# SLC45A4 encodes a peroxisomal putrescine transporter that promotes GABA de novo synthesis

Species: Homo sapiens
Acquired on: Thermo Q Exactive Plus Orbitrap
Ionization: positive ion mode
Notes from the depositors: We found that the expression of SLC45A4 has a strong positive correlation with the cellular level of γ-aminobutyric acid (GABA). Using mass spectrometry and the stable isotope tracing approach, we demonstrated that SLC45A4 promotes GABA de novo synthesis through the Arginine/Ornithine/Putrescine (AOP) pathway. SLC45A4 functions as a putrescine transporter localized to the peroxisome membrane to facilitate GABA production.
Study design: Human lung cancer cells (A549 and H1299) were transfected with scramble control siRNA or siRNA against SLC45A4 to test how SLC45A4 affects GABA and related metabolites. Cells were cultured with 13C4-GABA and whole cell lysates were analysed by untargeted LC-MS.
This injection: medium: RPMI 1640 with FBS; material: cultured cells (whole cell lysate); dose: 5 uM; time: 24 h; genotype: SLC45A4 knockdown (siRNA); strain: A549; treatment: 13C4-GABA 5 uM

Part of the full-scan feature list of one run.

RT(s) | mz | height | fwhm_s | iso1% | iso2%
5 | 87.092 | 1.3e6 | 7 | - | -
7 | 107.967 | 3.0e5 | 73 | - | -
7 | 265.955 | 2.9e5 | 73 | - | -
71 | 721.505 | 5.2e5 | 4 | 48 | 13
72 | 663.452 | 4.9e5 | 7 | 44 | -
72 | 708.510 | 4.7e5 | 5 | 50 | 13
72 | 680.479 | 1.3e6 | 7 | 45 | 12
72 | 436.341 | 7.5e5 | 6 | 26 | -
72 | 702.212 | 3.3e5 | 7 | 62 | 46
72 | 391.283 | 5.2e6 | 6 | 26 | -
72 | 413.265 | 1.2e6 | 6 | 27 | 4
72 | 628.193 | 3.9e5 | 7 | 55 | -
73 | 554.175 | 4.4e5 | 6 | 47 | -
73 | 444.379 | 7.8e5 | 7 | 25 | -
73 | 431.383 | 6.8e5 | 5 | 28 | -
73 | 244.190 | 5.9e5 | 5 | 13 | -
74 | 226.180 | 1.4e6 | 5 | 13 | -
74 | 228.195 | 1.2e6 | 7 | 14 | -
74 | 408.308 | 8.7e5 | 6 | 25 | -
76 | 393.285 | 1.2e7 | 7 | 22 | 3
76 | 421.316 | 2.5e6 | 6 | 24 | -
76 | 376.258 | 1.6e6 | 7 | 24 | -
76 | 398.241 | 1.4e6 | 7 | 22 | 3
78 | 832.582 | 7.0e5 | 5 | 52 | -
78 | 806.567 | 1.3e6 | 5 | 53 | -
78 | 434.312 | 8.4e5 | 9 | 26 | -
78 | 794.602 | 6.8e5 | 5 | 51 | -
78 | 792.587 | 6.2e5 | 6 | 46 | -
78 | 837.617 | 4.1e5 | 5 | - | -
78 | 796.580 | 3.3e5 | 5 | - | -
79 | 808.582 | 3.6e6 | 5 | 49 | -
79 | 810.598 | 2.5e6 | 5 | 50 | 28
79 | 304.299 | 8.9e5 | 5 | - | -
79 | 766.570 | 8.3e5 | 5 | 47 | -
79 | 332.330 | 6.4e5 | 5 | - | -
79 | 804.550 | 5.7e5 | 6 | 49 | -
79 | 748.526 | 5.6e5 | 5 | 53 | -
79 | 610.183 | 3.7e5 | 11 | 53 | 37
79 | 725.529 | 1.3e6 | 5 | 32 | 12
79 | 750.541 | 1.1e6 | 5 | 48 | -
79 | 834.598 | 8.3e5 | 6 | 56 | -
79 | 830.565 | 3.4e5 | 6 | - | -
79 | 780.551 | 1.6e6 | 5 | 51 | -
79 | 768.587 | 1.2e6 | 5 | 48 | -
79 | 772.583 | 1.0e6 | 5 | 52 | -
79 | 836.614 | 7.8e5 | 5 | - | -
79 | 536.164 | 4.4e5 | 11 | 49 | -
79 | 794.565 | 4.1e5 | 5 | 54 | -
80 | 758.568 | 9.5e6 | 5 | 47 | -
80 | 786.598 | 7.3e6 | 5 | 50 | -
80 | 782.567 | 6.2e6 | 5 | 48 | -
80 | 784.582 | 3.3e6 | 5 | 48 | -
80 | 768.551 | 2.6e6 | 5 | 46 | 22
80 | 730.537 | 2.5e6 | 5 | 46 | -
80 | 756.551 | 1.8e6 | 5 | 46 | -
80 | 744.552 | 1.7e6 | 4 | 44 | -
80 | 766.535 | 1.2e6 | 5 | 52 | -
80 | 752.556 | 9.3e5 | 5 | 46 | 16
80 | 728.519 | 7.1e5 | 5 | 44 | -
80 | 774.598 | 6.8e5 | 5 | 50 | 14
80 | 740.520 | 6.0e5 | 5 | 47 | -
80 | 742.572 | 3.5e5 | 5 | 51 | -
80 | 814.630 | 3.3e5 | 5 | 51 | 46
80 | 838.628 | 2.9e5 | 5 | 48 | 20
80 | 772.619 | 2.8e5 | 5 | 43 | -
80 | 760.583 | 2.3e7 | 5 | 46 | 13
80 | 732.552 | 1.5e7 | 4 | 44 | -
80 | 724.526 | 2.7e6 | 5 | - | -
80 | 746.567 | 2.4e6 | 5 | 45 | 18
80 | 704.521 | 2.0e6 | 4 | 40 | -
80 | 754.535 | 1.7e6 | 5 | 44 | -
80 | 746.603 | 1.3e6 | 5 | 44 | 10
80 | 718.536 | 1.2e6 | 4 | 43 | -
80 | 718.572 | 1.1e6 | 5 | 50 | -
80 | 744.588 | 9.6e5 | 5 | 49 | -
80 | 716.521 | 4.7e5 | 4 | 54 | -
80 | 716.557 | 4.7e5 | 5 | 47 | -
80 | 818.636 | 2.9e5 | 7 | 63 | -
80 | 692.557 | 2.8e5 | 5 | 50 | -
80 | 734.567 | 6.5e6 | 5 | 40 | 10
80 | 706.537 | 5.2e6 | 4 | 41 | 11
80 | 720.587 | 5.7e5 | 5 | 46 | 13
80 | 742.535 | 3.8e5 | 5 | 52 | -
80 | 752.518 | 3.0e5 | 5 | - | -
81 | 720.551 | 8.5e5 | 4 | 40 | 14
81 | 678.506 | 6.7e5 | 4 | 40 | -
81 | 702.541 | 3.2e5 | 4 | 45 | -
82 | 327.349 | 2.6e6 | 6 | 46 | -
83 | 703.573 | 2.9e6 | 4 | 45 | 17
83 | 725.555 | 4.2e5 | 4 | 41 | 19
84 | 199.039 | 6.4e5 | 24 | 7 | -
84 | 222.054 | 2.1e6 | 23 | 9 | -
85 | 240.180 | 3.0e5 | 22 | - | -
86 | 168.154 | 1.0e6 | 4 | 15 | -
86 | 344.984 | 1.6e6 | 13 | 9 | -
86 | 215.125 | 5.2e5 | 7 | 11 | -
86 | 122.081 | 4.3e5 | 19 | - | -
87 | 222.004 | 8.6e6 | 18 | 7 | 1
87 | 297.990 | 1.3e6 | 18 | - | -
87 | 166.051 | 5.5e5 | 26 | - | -
87 | 180.978 | 4.7e6 | 17 | - | -
87 | 141.005 | 5.1e5 | 20 | 10 | -
87 | 159.185 | 3.5e5 | 14 | 12 | -
87 | 420.970 | 1.1e6 | 14 | - | -
87 | 502.973 | 3.5e5 | 14 | - | -
87 | 262.981 | 5.9e6 | 16 | - | -
88 | 146.165 | 7.8e6 | 13 | - | -
88 | 166.667 | 3.9e6 | 14 | 20 | -
88 | 203.223 | 2.6e6 | 11 | 11 | -
88 | 338.967 | 1.5e6 | 16 | - | -
88 | 174.149 | 1.0e6 | 14 | - | -
88 | 173.078 | 8.7e5 | 13 | - | -
88 | 114.128 | 8.6e5 | 14 | - | -
88 | 339.017 | 6.6e5 | 18 | - | -
88 | 217.104 | 5.8e5 | 10 | 9 | -
88 | 379.993 | 5.5e5 | 17 | - | -
88 | 187.191 | 5.0e5 | 14 | 10 | -
88 | 426.987 | 5.0e5 | 12 | 11 | -
88 | 100.112 | 1.6e6 | 16 | 7 | -
88 | 158.012 | 1.3e6 | 28 | - | -
88 | 98.976 | 8.9e5 | 20 | - | -
88 | 198.989 | 5.9e5 | 20 | - | -
88 | 231.254 | 3.1e5 | 10 | - | -
89 | 147.168 | 6.0e5 | 14 | - | -
89 | 263.984 | 4.0e5 | 15 | - | -
89 | 129.139 | 4.4e5 | 13 | 9 | -
91 | 241.049 | 4.6e6 | 19 | 9 | -
91 | 260.044 | 5.4e5 | 14 | 10 | -
91 | 302.973 | 4.2e5 | 19 | - | -
91 | 329.006 | 2.9e5 | 19 | - | -
91 | 247.166 | 2.8e5 | 22 | 14 | -
91 | 200.023 | 9.3e6 | 18 | 7 | 1
91 | 247.003 | 8.2e5 | 18 | - | -
91 | 167.048 | 7.6e5 | 25 | - | -
91 | 206.027 | 7.5e5 | 20 | 13 | 15
91 | 158.996 | 5.8e5 | 16 | - | -
91 | 124.024 | 3.9e5 | 21 | - | -
91 | 146.117 | 3.1e5 | 20 | - | -
92 | 175.001 | 4.2e5 | 18 | - | -
92 | 188.175 | 3.4e5 | 15 | - | -
92 | 165.051 | 4.9e6 | 25 | - | -
93 | 218.033 | 6.9e5 | 22 | - | -
94 | 184.045 | 9.4e5 | 16 | - | -
94 | 225.071 | 6.7e5 | 17 | - | -
95 | 144.982 | 1.1e6 | 38 | - | -
98 | 146.980 | 5.1e5 | 38 | - | -
101 | 111.092 | 3.1e5 | 40 | - | -
113 | 554.904 | 1.5e6 | 10 | 19 | 5
113 | 571.931 | 7.7e5 | 13 | - | -
113 | 537.878 | 6.0e5 | 11 | 18 | -
119 | 332.149 | 2.9e5 | 95 | - | -
122 | 343.153 | 4.1e5 | 91 | - | -
123 | 163.075 | 7.0e5 | 24 | - | -
123 | 215.125 | 3.3e5 | 13 | 10 | -
123 | 360.180 | 7.8e5 | 20 | 22 | -
123 | 239.127 | 6.7e5 | 26 | - | -
123 | 107.967 | 5.0e5 | 9 | - | -
123 | 184.003 | 3.9e5 | 11 | - | -
123 | 228.195 | 3.7e5 | 25 | 15 | -
123 | 238.201 | 5.8e5 | 8 | 12 | -
123 | 284.185 | 3.0e5 | 15 | - | -
124 | 406.279 | 2.0e6 | 13 | 24 | 3
124 | 193.143 | 8.2e5 | 12 | 10 | -
124 | 388.211 | 5.3e5 | 13 | 24 | -
124 | 208.990 | 4.9e5 | 24 | - | -
124 | 322.185 | 4.3e5 | 13 | 16 | -
124 | 431.384 | 3.4e5 | 10 | 22 | -
124 | 114.092 | 3.7e6 | 10 | 7 | -
124 | 361.221 | 1.5e6 | 83 | 21 | -
124 | 204.995 | 1.3e6 | 27 | 7 | 57
124 | 251.185 | 7.3e5 | 16 | 16 | -
124 | 277.128 | 5.1e5 | 90 | 17 | -
124 | 294.154 | 4.0e5 | 23 | 14 | -
124 | 288.289 | 3.7e5 | 7 | 20 | -
124 | 210.170 | 3.6e5 | 12 | - | -
124 | 378.248 | 2.5e6 | 34 | 19 | 3
125 | 769.555 | 7.8e5 | 5 | 39 | 16
125 | 228.232 | 2.8e5 | 9 | - | -
126 | 332.331 | 4.5e5 | 4 | 25 | 24
126 | 713.712 | 9.2e5 | 4 | 52 | 14
126 | 200.201 | 6.3e5 | 4 | 16 | -
126 | 219.174 | 4.1e5 | 5 | 16 | -
126 | 530.287 | 3.8e5 | 4 | 34 | -
126 | 138.091 | 3.7e5 | 4 | - | -
126 | 716.557 | 3.5e5 | 4 | 46 | -
126 | 230.247 | 3.4e5 | 4 | - | -
126 | 746.567 | 1.9e6 | 4 | 47 | 24
126 | 718.537 | 9.6e5 | 4 | 47 | -
126 | 130.159 | 7.8e5 | 4 | 12 | -
126 | 342.354 | 6.4e5 | 4 | 12 | -
126 | 750.541 | 6.4e5 | 4 | 54 | -
126 | 304.299 | 6.4e5 | 3 | 22 | -
126 | 806.568 | 6.2e5 | 4 | 52 | -
126 | 752.557 | 6.1e5 | 5 | 50 | 17
126 | 678.506 | 5.5e5 | 4 | 39 | 10
126 | 716.686 | 5.0e5 | 4 | 48 | 18
126 | 836.614 | 4.9e5 | 4 | 53 | -
126 | 689.558 | 4.7e5 | 4 | - | -
126 | 496.339 | 4.7e5 | 4 | 27 | -
126 | 320.341 | 3.8e5 | 3 | 42 | -
126 | 639.675 | 3.2e5 | 5 | 47 | -
127 | 327.349 | 2.3e7 | 4 | 45 | -
127 | 760.583 | 2.0e7 | 4 | 48 | 15
127 | 703.574 | 1.2e7 | 4 | 45 | 16
127 | 732.553 | 1.1e7 | 4 | 42 | -
127 | 758.568 | 6.5e6 | 4 | 47 | -
127 | 734.567 | 6.3e6 | 4 | 42 | 11
127 | 786.599 | 5.7e6 | 4 | 48 | -
127 | 706.537 | 4.3e6 | 4 | 44 | 12
127 | 782.567 | 3.0e6 | 4 | 47 | -
127 | 788.614 | 2.8e6 | 4 | 45 | 11
127 | 784.583 | 2.1e6 | 4 | 46 | -
127 | 808.583 | 1.8e6 | 4 | 46 | -
127 | 724.526 | 1.6e6 | 5 | 42 | 15
127 | 810.598 | 1.6e6 | 4 | 48 | -
127 | 730.537 | 1.5e6 | 4 | 45 | -
127 | 768.551 | 1.5e6 | 5 | - | -
127 | 746.604 | 1.5e6 | 4 | 47 | 12
127 | 704.524 | 1.4e6 | 4 | 40 | -
127 | 313.333 | 1.3e6 | 3 | 41 | -
127 | 744.552 | 1.2e6 | 5 | 46 | -
127 | 718.573 | 1.1e6 | 4 | 43 | -
127 | 756.552 | 9.8e5 | 4 | 50 | -
127 | 625.660 | 9.8e5 | 5 | 50 | 13
127 | 701.558 | 9.4e5 | 4 | 31 | -
127 | 744.588 | 8.6e5 | 4 | 46 | -
127 | 720.588 | 7.7e5 | 4 | 46 | 11
127 | 675.542 | 7.7e5 | 4 | 41 | 16
127 | 774.599 | 7.2e5 | 4 | 46 | 11
127 | 720.552 | 7.2e5 | 4 | 49 | 12
127 | 768.588 | 7.0e5 | 4 | 45 | -
127 | 766.536 | 6.4e5 | 5 | 48 | -
127 | 780.552 | 6.0e5 | 5 | 51 | -
127 | 766.572 | 4.5e5 | 4 | 53 | -
127 | 794.603 | 4.3e5 | 4 | 44 | -
127 | 740.521 | 3.8e5 | 5 | 43 | -
127 | 762.530 | 3.5e5 | 5 | 48 | 29
127 | 716.521 | 3.4e5 | 4 | 44 | -
127 | 814.629 | 3.1e5 | 4 | 48 | 25
127 | 792.588 | 3.0e5 | 4 | - | -
127 | 772.619 | 3.0e5 | 4 | 44 | 28
127 | 770.602 | 2.9e5 | 4 | 48 | -
127 | 904.589 | 1.1e6 | 5 | 55 | 22
127 | 195.122 | 1.0e6 | 10 | - | -
127 | 813.682 | 9.3e5 | 5 | 57 | 16
127 | 123.055 | 7.5e5 | 5 | - | -
127 | 772.583 | 7.0e5 | 4 | 54 | -
127 | 344.329 | 6.0e5 | 4 | 50 | -
127 | 811.665 | 4.4e5 | 4 | 55 | -
127 | 834.599 | 4.1e5 | 5 | 60 | -
127 | 731.605 | 3.4e5 | 4 | - | -
127 | 692.557 | 3.2e5 | 5 | 49 | -
127 | 754.535 | 4.5e5 | 6 | 52 | -
127 | 790.559 | 3.4e5 | 5 | 59 | -
127 | 818.636 | 3.2e5 | 6 | 46 | -
128 | 199.039 | 3.6e5 | 63 | - | -
129 | 79.022 | 2.4e7 | 9 | 3 | 5
132 | 166.667 | 4.2e5 | 61 | - | -
133 | 180.978 | 8.4e5 | 59 | - | -
135 | 222.005 | 1.7e6 | 59 | - | -
135 | 146.165 | 8.9e5 | 53 | - | -
136 | 262.981 | 6.1e5 | 56 | 8 | -
143 | 241.049 | 1.1e6 | 63 | - | -
147 | 200.023 | 1.8e6 | 62 | - | -
150 | 297.991 | 4.3e5 | 60 | - | -
151 | 338.967 | 2.8e5 | 55 | - | -
155 | 554.905 | 9.9e5 | 1 | 17 | -
155 | 158.012 | 7.6e5 | 65 | - | -
155 | 571.931 | 5.1e5 | 1 | 19 | -
155 | 537.878 | 3.9e5 | 1 | 19 | -
162 | 136.062 | 1.4e6 | 8 | 6 | -
178 | 184.003 | 3.1e5 | 55 | - | -
183 | 554.905 | 1.3e6 | 1 | 17 | -
183 | 571.931 | 6.2e5 | 1 | 21 | -
183 | 537.878 | 4.8e5 | 1 | 17 | -
189 | 156.984 | 8.0e5 | 39 | - | -
189 | 198.010 | 6.3e5 | 39 | 8 | 29
193 | 246.169 | 4.0e5 | 16 | 13 | -
196 | 713.065 | 9.6e5 | 18 | 11 | 77
196 | 711.068 | 8.3e5 | 18 | - | -
196 | 709.071 | 4.2e5 | 18 | - | -
197 | 717.059 | 4.3e5 | 19 | - | -
200 | 151.116 | 4.1e5 | 23 | - | -
201 | 554.904 | 5.8e5 | 2 | 17 | -
201 | 571.931 | 3.2e5 | 2 | - | -
202 | 150.112 | 6.3e6 | 23 | - | -
207 | 571.931 | 3.7e5 | 2 | - | -
224 | 141.034 | 4.7e6 | 9 | 5 | -
224 | 273.076 | 4.0e6 | 8 | 11 | 1
225 | 295.058 | 6.9e5 | 10 | 12 | -
225 | 318.133 | 5.7e5 | 9 | 13 | -
226 | 331.129 | 2.9e5 | 9 | - | -
236 | 166.086 | 1.2e6 | 16 | - | -
236 | 232.154 | 4.8e5 | 15 | - | -
236 | 199.001 | 1.4e6 | 36 | - | -
237 | 537.878 | 4.1e5 | 3 | 23 | -
237 | 554.905 | 1.1e6 | 3 | 19 | 4
237 | 571.931 | 5.2e5 | 3 | 21 | -
237 | 200.996 | 5.6e5 | 35 | - | -
241 | 185.021 | 2.9e5 | 43 | - | -
242 | 241.049 | 9.2e5 | 45 | - | -
242 | 200.023 | 1.6e6 | 44 | - | -
242 | 199.999 | 4.5e5 | 33 | - | -
242 | 184.003 | 3.1e5 | 25 | - | -
243 | 204.995 | 4.4e5 | 30 | - | -
243 | 297.991 | 3.6e5 | 33 | - | -
243 | 140.002 | 4.3e6 | 43 | 4 | -
243 | 165.051 | 3.5e6 | 43 | 11 | 14
243 | 98.976 | 3.4e5 | 39 | - | -
245 | 118.123 | 4.0e5 | 12 | 7 | -
257 | 166.667 | 6.1e5 | 50 | - | -
257 | 86.097 | 3.4e5 | 16 | - | -
258 | 132.102 | 2.1e6 | 15 | - | -
272 | 159.659 | 5.9e5 | 22 | 19 | -
273 | 144.982 | 3.1e5 | 135 | - | -
280 | 406.279 | 1.1e6 | 97 | 22 | -
283 | 554.905 | 6.6e5 | 4 | 18 | 5
283 | 571.931 | 3.4e5 | 4 | 20 | -
286 | 132.102 | 2.8e6 | 17 | - | -
287 | 86.097 | 6.4e5 | 17 | 6 | -
289 | 554.905 | 7.1e5 | 2 | 18 | -
289 | 571.931 | 3.9e5 | 2 | 20 | -
289 | 537.878 | 2.9e5 | 2 | 17 | -
291 | 220.118 | 5.5e5 | 8 | 9 | -
299 | 218.138 | 4.3e5 | 11 | - | -
301 | 150.058 | 5.1e5 | 18 | - | -
303 | 141.082 | 2.8e5 | 18 | - | -
303 | 158.108 | 3.2e6 | 19 | 7 | 5
303 | 184.003 | 2.8e5 | 60 | - | -
307 | 113.164 | 6.6e6 | 11 | 5 | -
307 | 104.107 | 2.4e6 | 9 | - | -
315 | 224.112 | 6.3e5 | 10 | 9 | -
316 | 118.086 | 1.9e6 | 10 | 6 | -
319 | 130.159 | 3.9e5 | 8 | 9 | -
325 | 113.164 | 1.4e7 | 5 | 5 | -
325 | 112.157 | 4.7e5 | 4 | - | -
326 | 104.107 | 4.7e6 | 5 | 6 | -
326 | 151.096 | 5.9e5 | 240 | - | -
327 | 118.123 | 4.1e5 | 103 | - | -
328 | 168.123 | 3.1e5 | 239 | - | -
328 | 182.081 | 7.1e5 | 11 | 10 | -
330 | 262.981 | 2.8e5 | 103 | - | -
334 | 98.976 | 4.4e5 | 49 | - | -
335 | 158.012 | 8.3e5 | 42 | - | -
337 | 297.990 | 5.1e5 | 33 | - | -
337 | 181.028 | 1.5e7 | 51 | - | -
338 | 222.005 | 1.0e6 | 44 | - | -
338 | 218.033 | 2.9e5 | 32 | - | -
338 | 137.071 | 6.7e6 | 6 | 8 | -
339 | 140.002 | 5.4e6 | 49 | 5 | -
339 | 182.031 | 9.7e5 | 51 | - | -
339 | 222.055 | 8.9e5 | 50 | - | -
339 | 185.021 | 3.4e5 | 49 | - | -
342 | 118.086 | 1.2e6 | 13 | - | -
344 | 100.076 | 5.3e5 | 158 | - | -
346 | 143.048 | 4.1e5 | 10 | - | -
346 | 251.036 | 3.5e5 | 8 | - | -
346 | 246.021 | 8.0e5 | 12 | 6 | -
346 | 148.004 | 4.4e5 | 10 | - | -
346 | 330.009 | 3.2e5 | 8 | - | -
347 | 126.022 | 1.0e7 | 10 | 2 | 5
347 | 204.995 | 8.2e5 | 31 | - | -
347 | 230.044 | 2.8e5 | 12 | - | -
349 | 204.123 | 7.2e5 | 7 | 11 | -
352 | 134.091 | 3.0e5 | 2 | - | -
352 | 206.077 | 3.1e5 | 45 | - | -
354 | 200.996 | 7.1e5 | 51 | - | -
354 | 131.118 | 4.9e5 | 21 | 7 | -
354 | 241.049 | 1.8e6 | 43 | - | -
355 | 165.051 | 6.1e6 | 49 | - | -
355 | 167.048 | 9.6e5 | 43 | - | -
355 | 184.045 | 8.8e5 | 38 | - | -
355 | 133.085 | 4.9e5 | 4 | - | -
355 | 124.024 | 4.4e5 | 43 | - | -
356 | 199.999 | 6.8e5 | 45 | - | -
356 | 225.072 | 6.3e5 | 40 | - | -
356 | 139.113 | 3.6e5 | 4 | - | -
356 | 133.085 | 5.2e5 | 7 | - | -
357 | 136.103 | 5.8e7 | 10 | 6 | -
357 | 200.023 | 3.6e6 | 44 | - | -
357 | 199.001 | 1.8e6 | 52 | - | -
357 | 135.097 | 2.9e6 | 11 | - | -
357 | 134.091 | 9.0e5 | 6 | - | -
357 | 132.079 | 3.4e5 | 10 | - | -
357 | 166.051 | 6.6e5 | 49 | - | -
357 | 135.106 | 6.4e5 | 10 | - | -
357 | 139.113 | 3.8e5 | 6 | - | -
358 | 194.156 | 5.8e5 | 9 | 9 | -
359 | 146.117 | 2.9e5 | 50 | - | -
360 | 117.074 | 9.3e5 | 8 | - | -
360 | 223.191 | 4.8e5 | 7 | 10 | -
360 | 165.138 | 1.1e7 | 8 | 8 | -
360 | 106.087 | 8.9e5 | 9 | 5 | -
361 | 116.071 | 1.7e7 | 8 | - | -
361 | 164.132 | 6.1e5 | 8 | - | -
361 | 78.107 | 1.3e6 | 8 | 6 | -
361 | 123.115 | 3.2e5 | 8 | - | -
361 | 123.105 | 1.7e6 | 8 | - | -
362 | 124.112 | 3.0e7 | 8 | 6 | 1
362 | 158.085 | 8.5e5 | 6 | - | -
